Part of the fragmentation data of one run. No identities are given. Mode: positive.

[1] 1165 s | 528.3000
163.0986 (10), 201.0864 (5), 205.1345 (7), 231.1103 (7), 249.1120 (10), 305.1799 (14), 365.2151 (65), 366.2183 (14), 471.2688 (100), 472.2260 (27)

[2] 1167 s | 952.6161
315.0671 (35), 501.3291 (31), 621.5029 (41), 692.8939 (35), 733.6631 (44), 867.6190 (86), 889.3693 (31), 896.6581 (100), 934.5537 (62), 935.4673 (51)

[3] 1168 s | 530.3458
99.0805 (11), 131.1065 (19), 135.0802 (100), 149.0594 (9), 161.0957 (30), 163.1115 (66), 164.1149 (56), 165.1178 (14), 191.1065 (58), 265.1795 (74)

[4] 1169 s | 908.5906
402.3495 (14), 460.9646 (26), 580.3270 (21), 648.4240 (55), 723.8358 (18), 767.4826 (14), 878.5725 (12), 890.5823 (99), 891.7648 (74), 908.5959 (100)

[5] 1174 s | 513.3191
191.0611 (21), 209.0578 (100), 265.1464 (41), 341.1624 (46), 415.2658 (14), 457.2717 (45), 469.3150 (26), 494.4111 (30), 495.3667 (64), 496.3686 (34)

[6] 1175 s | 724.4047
361.2587 (34), 364.2306 (100), 600.5554 (5), 637.3905 (5), 668.4374 (8), 675.4453 (5), 681.4490 (5), 694.3921 (15), 706.5153 (36), 707.4939 (10)

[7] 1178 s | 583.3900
163.1116 (8), 219.1740 (100), 338.0265 (9), 339.0281 (7), 394.0886 (10), 395.0909 (12), 471.1229 (10), 526.1833 (10), 527.1856 (45), 527.3000 (17)

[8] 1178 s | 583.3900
219.1305 (100), 454.1117 (2), 510.1095 (3), 526.2146 (14), 527.2154 (77), 527.9185 (2)

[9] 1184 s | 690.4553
505.3557 (10), 543.4175 (8), 561.2917 (100), 599.3664 (17), 617.3408 (77), 631.5150 (4), 655.4791 (6), 672.4551 (7), 673.4935 (16), 681.6032 (9)

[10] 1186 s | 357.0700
91.0574 (22), 93.0542 (3), 268.9948 (4), 269.9780 (3), 270.9751 (9), 285.0092 (36), 286.0096 (44), 287.0064 (100), 341.0355 (3), 357.0670 (90)

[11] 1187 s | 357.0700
233.1903 (11), 267.0177 (33), 268.0164 (40), 269.0123 (100), 284.9946 (6), 287.0106 (14), 301.1921 (15), 315.1845 (6), 339.2611 (31), 341.0645 (11)

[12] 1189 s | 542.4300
104.0706 (10), 195.1379 (37), 196.1412 (26), 197.1439 (7), 281.1744 (11), 282.1780 (14), 358.2221 (17), 359.2253 (36), 360.2277 (23), 542.4321 (100)

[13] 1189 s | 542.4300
195.0956 (21), 196.1093 (14), 281.1577 (35), 282.1643 (39), 283.1801 (9), 358.2320 (60), 359.2245 (100), 360.2325 (26), 523.5306 (5), 525.4124 (5)

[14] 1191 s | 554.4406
295.1651 (26), 324.1857 (4), 354.2339 (7), 372.2130 (100), 372.8269 (4), 413.2829 (4), 536.3593 (8), 537.2595 (7), 554.4473 (15)

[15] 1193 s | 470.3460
270.2648 (47), 288.1976 (12), 316.3046 (7), 413.1595 (3), 414.1820 (17), 426.4345 (3), 432.3383 (4), 451.4242 (4), 452.3692 (100), 453.3516 (8)

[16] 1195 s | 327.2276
250.9555 (27), 271.1061 (56), 281.1970 (19), 283.1873 (10), 284.2355 (10), 285.1571 (17), 291.1679 (9), 299.1663 (20), 308.2185 (12), 309.1639 (100)

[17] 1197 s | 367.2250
255.0968 (16), 283.2312 (3), 297.1743 (3), 311.1868 (100), 325.2119 (4), 339.2339 (16), 349.2821 (17)

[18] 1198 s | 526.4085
211.0157 (6), 267.1059 (5), 326.1411 (9), 344.1688 (100), 345.1611 (4), 385.2452 (8), 470.1304 (18), 471.1931 (8), 508.3483 (21), 509.3643 (17)

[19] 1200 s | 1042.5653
289.1203 (18), 493.2393 (46), 573.2983 (15), 609.3741 (3), 737.3613 (3), 777.4260 (100), 857.4788 (29), 909.5195 (6), 927.5762 (7), 1025.6677 (7)

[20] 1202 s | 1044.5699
493.2794 (32), 494.2752 (51), 495.3176 (25), 574.4327 (15), 575.2874 (11), 777.5363 (20), 778.4526 (65), 779.4509 (100), 859.4877 (40), 1027.7561 (12)

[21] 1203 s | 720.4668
184.0176 (100), 259.1421 (18), 535.5206 (17), 579.5884 (18), 599.4389 (33), 637.4482 (93), 655.4363 (73), 684.5622 (26), 702.4473 (44), 703.4180 (20)

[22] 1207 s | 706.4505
184.0304 (100), 521.2331 (21), 559.2137 (11), 577.2786 (71), 615.4653 (4), 633.5009 (8), 670.6625 (6), 671.4839 (5), 688.5229 (25), 689.4299 (21)

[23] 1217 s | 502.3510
304.2487 (13), 305.2470 (17), 361.2420 (46), 431.3249 (27), 432.3473 (11), 446.3322 (8), 459.2438 (9), 484.3253 (30), 485.3564 (100), 502.3575 (7)

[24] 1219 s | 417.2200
119.0578 (9), 129.0427 (22), 157.0602 (8), 315.2157 (18), 329.1594 (9), 335.2452 (9), 347.1657 (9), 361.1472 (100), 389.2121 (64), 399.2701 (39)

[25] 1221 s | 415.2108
91.0810 (3), 119.0588 (100), 126.9891 (6), 133.0258 (6), 247.0814 (3), 277.0973 (7), 279.1074 (4), 295.0972 (26), 359.2039 (3), 397.3259 (14)

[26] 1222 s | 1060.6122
251.2791 (5), 265.1771 (7), 493.4147 (4), 535.3088 (22), 549.3369 (20), 819.4716 (100), 833.4763 (83), 834.1555 (4), 1042.7134 (9), 1043.6278 (18)

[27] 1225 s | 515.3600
133.0856 (38), 165.0908 (32), 315.1759 (34), 329.1380 (27), 330.1412 (46), 368.1933 (43), 385.1989 (39), 386.2033 (100), 442.2661 (50), 444.3517 (63)

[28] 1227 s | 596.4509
140.9979 (3), 237.0634 (7), 281.1051 (22), 293.1183 (4), 304.2318 (3), 337.1798 (100), 338.2223 (3), 414.2370 (32), 455.3429 (3), 578.4219 (9)

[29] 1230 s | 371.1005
91.0575 (12), 147.0803 (10), 203.1430 (13), 226.2525 (11), 254.2838 (10), 259.2054 (13), 285.0092 (100), 297.1476 (13), 315.1584 (14), 355.0692 (36)

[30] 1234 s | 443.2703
288.2842 (11), 289.2600 (4), 369.1884 (3), 386.2782 (6), 387.2120 (100), 388.2018 (9), 415.2380 (4), 424.3323 (6), 425.2806 (31), 426.2517 (6)

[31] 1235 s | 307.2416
145.0535 (20), 195.0911 (15), 201.1156 (64), 249.1584 (3), 251.0919 (100), 251.7843 (5), 289.2172 (8), 290.2545 (3)

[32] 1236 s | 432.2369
249.1455 (11), 261.1458 (9), 270.2783 (9), 279.1562 (36), 331.2235 (18), 349.2339 (27), 375.2076 (100), 376.2113 (30), 403.3173 (36), 404.3202 (12)

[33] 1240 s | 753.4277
339.9505 (13), 361.3387 (33), 362.2702 (10), 379.3482 (100), 392.3103 (32), 393.3041 (27), 612.6551 (5), 655.5186 (5), 735.4665 (38), 736.4071 (39)

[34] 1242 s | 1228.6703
419.2337 (15), 549.3452 (32), 569.3438 (6), 609.3166 (8), 703.3890 (35), 833.4949 (83), 853.4562 (14), 987.5786 (88), 1077.6575 (14), 1117.6235 (100)

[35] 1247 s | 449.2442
243.0781 (5), 283.1457 (3), 285.1248 (9), 300.1485 (9), 301.1562 (5), 337.1197 (24), 393.1820 (100), 403.1769 (4), 413.3019 (10), 449.2431 (66)

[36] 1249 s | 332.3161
91.0543 (3), 118.0862 (2), 122.0812 (16), 240.2686 (6), 270.2791 (1), 284.2949 (14), 314.3058 (2), 332.3126 (100)

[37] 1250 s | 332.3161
122.0477 (100), 208.1728 (9), 240.2596 (23), 271.2779 (7), 284.2990 (73), 296.2811 (6), 313.2590 (14), 314.2826 (83), 315.1983 (9), 332.3164 (94)

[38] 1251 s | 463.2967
333.1586 (3), 351.1756 (4), 389.2497 (67), 407.2543 (100), 445.2895 (53)

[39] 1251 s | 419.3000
135.0801 (62), 147.0800 (80), 148.0837 (52), 203.1426 (90), 204.1461 (100), 260.2086 (43), 286.1878 (20), 300.2033 (49), 303.2294 (20), 363.1687 (55)

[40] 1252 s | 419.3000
147.0251 (14), 148.0139 (8), 203.0969 (100), 204.0866 (87), 259.1556 (39), 260.1702 (56), 346.1811 (5), 356.2570 (6), 363.1497 (92), 401.2816 (7)

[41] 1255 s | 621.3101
415.2245 (2), 565.2681 (100), 566.2554 (16), 603.4296 (2), 621.3105 (92)

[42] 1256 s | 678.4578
177.0378 (100), 184.0170 (13), 221.0538 (2), 291.1927 (4), 335.2263 (3), 660.5067 (3), 661.4677 (12)

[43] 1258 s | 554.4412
209.0866 (4), 295.1466 (100), 356.2208 (5), 372.2097 (90), 372.8786 (4), 413.2513 (7), 506.4309 (5), 510.4307 (5), 536.4075 (32), 537.4133 (16)

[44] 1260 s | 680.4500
177.0344 (14), 178.0886 (7), 179.0559 (2), 183.9923 (100), 495.4291 (2), 624.3957 (3), 662.4597 (12), 663.4515 (5)

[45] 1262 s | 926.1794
339.9676 (10), 524.1201 (2), 552.1766 (100), 570.1534 (15), 665.5719 (6), 666.5729 (4), 909.1323 (11)

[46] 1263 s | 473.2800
151.0958 (2), 163.1244 (3), 311.1332 (31), 323.1296 (6), 365.1924 (2), 389.2389 (100), 390.9431 (2), 399.1960 (8), 417.2220 (25), 455.2927 (24)

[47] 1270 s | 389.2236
129.0681 (13), 136.9602 (8), 298.3322 (22), 315.2034 (22), 332.3035 (61), 333.1817 (100), 353.2504 (7), 361.2477 (9), 370.3418 (15), 371.2886 (66)

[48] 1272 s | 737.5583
177.1250 (22), 184.0929 (17), 263.2501 (23), 552.4553 (16), 601.6273 (17), 639.5776 (46), 691.4590 (12), 701.5425 (22), 719.4911 (100), 720.4539 (48)

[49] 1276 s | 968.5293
289.2515 (7), 493.3990 (7), 573.3463 (18), 703.3875 (100), 704.5236 (7), 817.4638 (14), 857.6255 (53), 933.6874 (10), 950.5795 (26), 951.5933 (46)

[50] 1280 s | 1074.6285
549.4318 (48), 600.5247 (8), 833.5663 (100), 982.6505 (6), 983.4731 (5), 1011.6511 (6), 1039.6884 (19), 1056.0731 (7), 1056.9066 (26), 1057.6813 (14)

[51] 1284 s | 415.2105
119.0523 (100), 127.0108 (7), 133.0253 (5), 270.2755 (7), 277.0876 (8), 279.1195 (4), 295.0969 (25), 298.3067 (7), 359.1968 (4), 397.3051 (10)

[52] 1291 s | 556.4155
104.0705 (3), 115.0752 (5), 169.0856 (2), 181.0857 (2), 197.0806 (10), 241.1065 (4), 270.2786 (100), 297.1693 (29), 374.2161 (3), 556.4160 (25)

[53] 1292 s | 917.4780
657.5894 (6), 835.4678 (5), 847.4119 (100), 873.4935 (14), 899.4603 (15)

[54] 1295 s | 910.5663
283.0115 (11), 649.5255 (12), 650.5353 (61), 725.3735 (58), 763.4760 (21), 781.4372 (100), 819.5213 (38), 837.4512 (53), 875.5001 (33), 892.5963 (13)

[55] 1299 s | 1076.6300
265.1523 (7), 266.0760 (4), 549.4178 (10), 550.3595 (22), 551.3486 (13), 833.5138 (9), 834.5054 (50), 835.5169 (100), 1058.7177 (3), 1059.6735 (9)

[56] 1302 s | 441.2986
195.1101 (39), 231.0993 (56), 315.1774 (27), 329.1902 (51), 357.2289 (20), 367.2199 (20), 368.2498 (80), 385.2342 (100), 423.3135 (61), 441.3035 (21)

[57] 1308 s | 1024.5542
475.2558 (26), 493.3467 (9), 573.3901 (16), 741.4961 (53), 759.4544 (90), 857.5993 (23), 873.5001 (12), 891.6245 (20), 989.4863 (100), 1006.7589 (18)

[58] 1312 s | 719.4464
366.2225 (3), 478.1334 (5), 488.2567 (21), 516.2349 (13), 534.2076 (18), 544.2990 (100), 544.9395 (5), 590.1505 (4), 600.3951 (20), 656.4505 (9)

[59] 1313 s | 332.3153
122.0495 (65), 240.2826 (5), 270.2697 (9), 275.2280 (6), 284.2792 (54), 296.2566 (5), 297.2339 (10), 313.3221 (11), 314.2870 (77), 315.2644 (100)

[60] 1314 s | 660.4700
184.0731 (100), 251.1274 (54), 252.1310 (54), 253.1337 (22), 307.1889 (37), 308.1930 (58), 309.1961 (28), 400.1832 (18), 401.1845 (17), 419.1967 (14)

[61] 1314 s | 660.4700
183.9847 (9), 474.2415 (11), 475.2285 (15), 513.3130 (11), 529.3401 (10), 530.3250 (53), 531.2809 (100), 586.5755 (9), 587.3978 (24), 642.6580 (10)

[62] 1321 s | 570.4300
270.2316 (19), 283.1425 (8), 304.2571 (32), 311.1636 (58), 360.2526 (44), 361.2571 (22), 388.2375 (100), 526.4907 (14), 552.4512 (39), 553.4285 (24)

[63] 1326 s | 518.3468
264.2006 (16), 389.2347 (20), 445.2566 (43), 461.3262 (29), 462.4266 (44), 472.3393 (33), 483.3807 (50), 499.4147 (28), 500.3938 (100), 501.3925 (59)

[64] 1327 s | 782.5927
184.0006 (40), 315.1408 (18), 408.4132 (14), 445.2053 (21), 599.5304 (19), 723.5260 (100), 724.6265 (16), 726.6465 (21), 764.5062 (31), 765.5124 (23)

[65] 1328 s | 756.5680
282.2155 (3), 363.1580 (11), 419.2103 (35), 475.2982 (100), 475.9168 (4), 739.5330 (2)

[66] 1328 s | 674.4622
184.0730 (100), 215.0893 (25), 251.1275 (23), 267.1223 (34), 307.1917 (13), 323.1836 (12), 415.1734 (10), 433.1878 (8), 596.9366 (14), 657.9011 (13)

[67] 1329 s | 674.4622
184.0048 (7), 433.2306 (11), 489.3054 (47), 527.3414 (6), 544.7177 (12), 545.3422 (100), 601.3048 (21), 639.3997 (7), 656.3458 (30), 657.3723 (19)

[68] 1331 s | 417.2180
129.0354 (23), 297.0914 (7), 305.0513 (4), 311.1296 (9), 323.1203 (4), 347.1412 (7), 361.1483 (100), 375.1575 (6), 389.2169 (84), 399.2354 (21)

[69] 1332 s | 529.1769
155.0853 (7), 329.1827 (4), 340.0017 (9), 387.2733 (4), 455.3376 (13), 456.3434 (4), 473.2755 (62), 510.4088 (7), 511.5141 (30), 512.1687 (100)

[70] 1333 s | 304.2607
122.0195 (77), 123.0943 (10), 247.1362 (15), 248.1114 (19), 256.2284 (100), 257.1834 (27), 258.2182 (36), 285.2213 (40), 286.2078 (92), 287.1191 (56)

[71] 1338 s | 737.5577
184.0545 (16), 263.2375 (70), 552.5482 (34), 562.4182 (18), 639.5461 (32), 677.4446 (20), 702.5449 (18), 707.4479 (32), 719.5384 (100), 720.5498 (40)

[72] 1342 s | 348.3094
117.0248 (67), 152.8796 (75), 165.0527 (82), 214.1918 (67), 222.1196 (100), 278.1512 (77), 283.8203 (69), 291.0799 (68), 295.8022 (64), 344.9997 (62)

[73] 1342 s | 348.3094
133.0700 (25), 151.0518 (100), 152.0700 (44), 277.2439 (20), 278.1914 (56), 286.2824 (39), 291.1726 (20), 292.2038 (41), 330.2273 (77), 331.3010 (49)

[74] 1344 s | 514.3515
270.2610 (16), 271.3174 (4), 288.2789 (4), 385.1334 (8), 441.2581 (100), 443.3487 (4), 458.3440 (3), 495.4776 (3), 496.4693 (10), 497.3133 (42)

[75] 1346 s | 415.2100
119.0855 (100), 270.2790 (7), 298.3106 (4), 315.2291 (9), 345.2397 (8), 359.2133 (4), 385.3077 (2), 397.3088 (3)

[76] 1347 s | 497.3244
342.3254 (7), 367.2629 (8), 381.2528 (7), 441.2577 (100), 442.2156 (7), 451.3031 (11), 461.2384 (11), 478.5444 (6), 479.3715 (61), 480.3854 (11)

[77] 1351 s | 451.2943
315.2289 (10), 345.2397 (6), 351.2054 (18), 381.2161 (11), 397.3071 (3), 415.3173 (100), 421.2838 (3), 433.2827 (2), 451.2908 (66)

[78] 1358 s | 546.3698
177.0243 (17), 249.0589 (20), 278.0409 (5), 487.2799 (5), 490.2518 (6), 510.4546 (6), 511.3441 (8), 527.4012 (5), 528.4969 (42), 529.4109 (100)

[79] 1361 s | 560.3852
343.1639 (26), 417.2737 (12), 419.4013 (8), 445.3393 (15), 489.5359 (11), 490.4871 (8), 504.2854 (10), 525.3254 (11), 542.4362 (44), 543.3936 (100)

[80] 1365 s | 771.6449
184.0033 (7), 459.2467 (6), 586.5596 (5), 630.5415 (9), 673.6126 (6), 711.5639 (4), 735.5787 (4), 736.6002 (4), 753.5296 (27), 754.5828 (100)

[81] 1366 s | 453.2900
315.2281 (8), 352.2085 (11), 353.2020 (26), 367.2620 (7), 369.1245 (8), 382.2186 (9), 383.2126 (18), 415.3168 (45), 416.3206 (24), 453.2906 (100)

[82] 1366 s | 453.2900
353.2054 (31), 367.2685 (37), 382.2346 (29), 383.2286 (55), 397.2424 (32), 411.1881 (24), 415.3014 (100), 416.3268 (53), 434.3278 (26), 435.3251 (60)

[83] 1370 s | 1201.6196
135.0802 (14), 163.0724 (6), 173.0945 (4), 209.1176 (6), 221.1168 (5), 233.1506 (26), 247.1660 (7), 325.1797 (5), 584.9051 (3), 1201.6206 (100)

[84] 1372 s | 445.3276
288.3036 (4), 333.0604 (2), 345.2438 (100), 346.2396 (3), 389.2508 (25), 415.3434 (13), 427.3275 (23), 429.1275 (11)

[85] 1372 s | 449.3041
239.0957 (22), 337.1675 (12), 392.2241 (11), 393.2131 (100), 413.3156 (19), 419.2437 (11), 421.2927 (25), 431.3099 (32), 432.3183 (19), 449.3063 (66)

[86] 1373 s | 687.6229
302.3243 (39), 445.2487 (17), 446.2232 (20), 556.4563 (33), 589.5775 (17), 628.4968 (15), 631.3829 (41), 657.4495 (17), 669.4144 (100), 670.4213 (64)

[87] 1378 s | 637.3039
184.0312 (2), 502.8145 (4), 525.2352 (2), 581.2838 (100), 582.2527 (14), 607.2271 (6), 618.7994 (3), 619.5475 (4), 620.5320 (2), 629.1050 (19)

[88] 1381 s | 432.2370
143.1063 (13), 171.1377 (100), 172.1411 (67), 233.1505 (10), 315.2285 (28), 344.0155 (10), 361.0254 (10), 361.2701 (17), 362.0260 (22), 385.3069 (16)

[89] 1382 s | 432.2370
171.1189 (71), 172.1123 (53), 342.9966 (32), 344.0135 (76), 361.2719 (27), 375.2516 (30), 376.2203 (40), 386.3215 (35), 414.3195 (100), 415.2443 (94)

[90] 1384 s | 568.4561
149.0947 (2), 167.0804 (2), 195.0983 (24), 281.1328 (39), 310.1983 (4), 340.2070 (3), 358.2104 (100), 520.4755 (2), 550.4512 (6)

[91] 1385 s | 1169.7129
302.2581 (6), 518.5288 (6), 536.5618 (26), 698.5860 (38), 716.6116 (20), 843.4891 (5), 860.6604 (21), 878.7352 (4), 1151.7257 (100), 1152.4774 (4)

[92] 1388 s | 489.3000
210.1847 (17), 377.1861 (19), 383.2136 (5), 400.9842 (12), 415.3166 (22), 418.9948 (13), 433.2482 (25), 446.2707 (6), 451.2946 (92), 453.2914 (100)

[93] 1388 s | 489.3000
210.1311 (7), 401.0140 (17), 415.2760 (16), 433.2514 (80), 443.3351 (6), 446.2736 (6), 451.3081 (87), 453.3058 (100), 471.3513 (32), 472.3937 (14)

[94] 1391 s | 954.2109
339.9702 (8), 552.1492 (2), 580.1522 (100), 598.1562 (17), 937.0654 (11)

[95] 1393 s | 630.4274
155.0383 (6), 172.0711 (30), 347.1621 (11), 403.2365 (51), 459.2842 (100), 459.8853 (4), 557.3826 (5), 574.3973 (9), 612.5955 (5), 613.4306 (38)

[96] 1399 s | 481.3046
369.2068 (4), 381.2137 (100), 407.3011 (2), 425.2711 (33), 435.3609 (5), 445.3280 (20), 451.3060 (15), 462.4611 (3), 463.3243 (27), 464.3199 (3)

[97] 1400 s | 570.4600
195.0943 (75), 196.0930 (63), 281.1349 (72), 282.1510 (100), 283.1407 (56), 358.1949 (28), 359.2149 (52), 360.2129 (40), 552.4792 (36), 553.4556 (24)

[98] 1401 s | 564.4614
219.1422 (84), 259.1446 (4), 270.2639 (40), 288.2596 (7), 305.1835 (100), 392.2996 (19), 477.2893 (3), 508.4086 (54), 546.4555 (40), 547.3963 (9)

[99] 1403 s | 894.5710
543.3289 (6), 597.2017 (11), 653.2643 (50), 691.3778 (13), 709.3193 (100), 747.4438 (25), 765.3672 (74), 803.5248 (7), 821.3928 (7), 859.5753 (6)

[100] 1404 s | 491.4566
209.2209 (2), 210.1410 (100), 210.7665 (7), 227.1952 (40), 435.2246 (9), 473.4720 (4), 474.4424 (63), 475.0849 (3)

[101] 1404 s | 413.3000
167.1429 (53), 245.1165 (3), 245.1535 (35), 271.1690 (8), 273.1846 (4), 283.1689 (7), 301.1797 (46), 339.2314 (4), 357.2419 (100), 413.3033 (25)

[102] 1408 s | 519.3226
291.1143 (7), 347.1768 (21), 351.1351 (12), 385.2288 (4), 389.1876 (4), 403.2388 (3), 407.1976 (100), 441.2914 (4), 463.2602 (42), 519.3207 (4)

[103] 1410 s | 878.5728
184.0732 (100), 219.1748 (12), 415.1749 (64), 471.2364 (48), 527.2999 (47), 563.2259 (12), 619.2932 (15), 675.3542 (10), 684.8357 (9), 731.4247 (9)

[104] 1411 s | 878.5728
527.3265 (12), 637.2587 (14), 675.3865 (11), 693.3380 (50), 731.4668 (41), 749.3914 (100), 787.5200 (12), 805.4360 (12), 843.5243 (10), 860.6315 (11)

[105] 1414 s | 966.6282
592.1477 (2), 781.5919 (3), 819.4847 (39), 837.4837 (100), 875.5765 (39), 893.5347 (66), 931.6149 (31), 948.7852 (5), 949.6385 (13), 966.6262 (4)

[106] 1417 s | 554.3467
211.0087 (8), 267.1246 (5), 270.2132 (11), 295.1514 (36), 304.2310 (8), 344.1827 (14), 498.3144 (9), 536.3729 (19), 537.3225 (100), 538.0184 (5)

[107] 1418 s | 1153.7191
520.9886 (12), 682.6519 (12), 846.7592 (15), 862.7565 (23), 888.5684 (20), 914.6030 (13), 1038.5413 (17), 1092.8438 (19), 1135.6652 (100), 1136.7382 (46)

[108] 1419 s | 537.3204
191.0495 (21), 269.0579 (78), 282.1761 (14), 289.1406 (16), 504.1125 (21), 506.5230 (20), 507.5345 (12), 518.5450 (100), 519.5292 (93), 520.3353 (61)

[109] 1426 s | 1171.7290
538.6320 (31), 556.5374 (100), 718.5656 (29), 880.8051 (38), 1106.2056 (6), 1115.7430 (7), 1127.8491 (7), 1139.5996 (6), 1153.8356 (53), 1154.9324 (27)

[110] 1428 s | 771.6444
184.0011 (48), 408.2679 (30), 431.3093 (29), 432.2055 (46), 433.2602 (66), 459.2782 (61), 460.3251 (60), 461.2601 (67), 753.5753 (100), 754.6238 (61)

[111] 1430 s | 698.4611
518.5272 (42), 520.5750 (5), 536.4897 (15), 569.2351 (10), 600.5200 (6), 607.4080 (15), 625.3527 (100), 663.4784 (11), 680.5225 (19), 681.4025 (57)

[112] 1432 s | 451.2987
233.1530 (6), 296.3220 (7), 315.2291 (11), 351.2053 (98), 381.2163 (25), 395.2564 (5), 413.3006 (6), 415.3173 (100), 421.2839 (13), 433.2823 (7)

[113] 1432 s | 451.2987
351.2215 (56), 369.2207 (9), 381.2419 (40), 394.2977 (14), 395.2621 (24), 413.3277 (11), 414.3149 (7), 415.3330 (100), 421.2984 (10), 433.3531 (28)

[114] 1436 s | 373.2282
116.0501 (11), 283.2652 (90), 284.2731 (20), 311.3263 (12), 317.2017 (44), 336.3287 (12), 337.3320 (10), 354.3345 (31), 355.2808 (65), 357.1010 (100)

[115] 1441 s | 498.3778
270.1753 (4), 288.1360 (9), 298.2925 (51), 316.3092 (4), 441.2076 (4), 442.2568 (13), 479.4081 (6), 480.3804 (100), 481.3965 (16), 498.3794 (54)

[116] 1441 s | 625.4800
129.0908 (26), 141.0544 (30), 237.1119 (9), 281.1378 (54), 282.1414 (14), 284.2950 (5), 332.3156 (7), 337.2005 (100), 338.2040 (37), 625.4857 (88)

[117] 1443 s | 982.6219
723.4547 (7), 741.4326 (8), 779.4666 (11), 797.4257 (7), 835.5042 (41), 853.5017 (100), 891.5893 (35), 909.5892 (41), 947.7056 (10), 965.7643 (9)

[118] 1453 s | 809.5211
183.9938 (23), 340.0472 (7), 435.4276 (43), 549.5110 (30), 624.5280 (100), 749.5330 (35), 774.5816 (9), 790.9745 (12), 791.6946 (30), 792.5538 (27)

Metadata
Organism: Homo sapiens
Acquired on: LTQ Orbitrap Velos
Preparation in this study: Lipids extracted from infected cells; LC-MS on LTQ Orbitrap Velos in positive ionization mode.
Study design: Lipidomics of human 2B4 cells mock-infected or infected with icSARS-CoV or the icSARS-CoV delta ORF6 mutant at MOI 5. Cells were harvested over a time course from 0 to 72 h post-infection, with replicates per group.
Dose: MOI 5
Method: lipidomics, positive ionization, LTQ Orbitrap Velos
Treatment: icSARS-CoV infection
Strain: 2B4
Material: cells
Time: 36 h post-infection
Study: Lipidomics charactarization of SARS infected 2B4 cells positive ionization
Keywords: proteomics
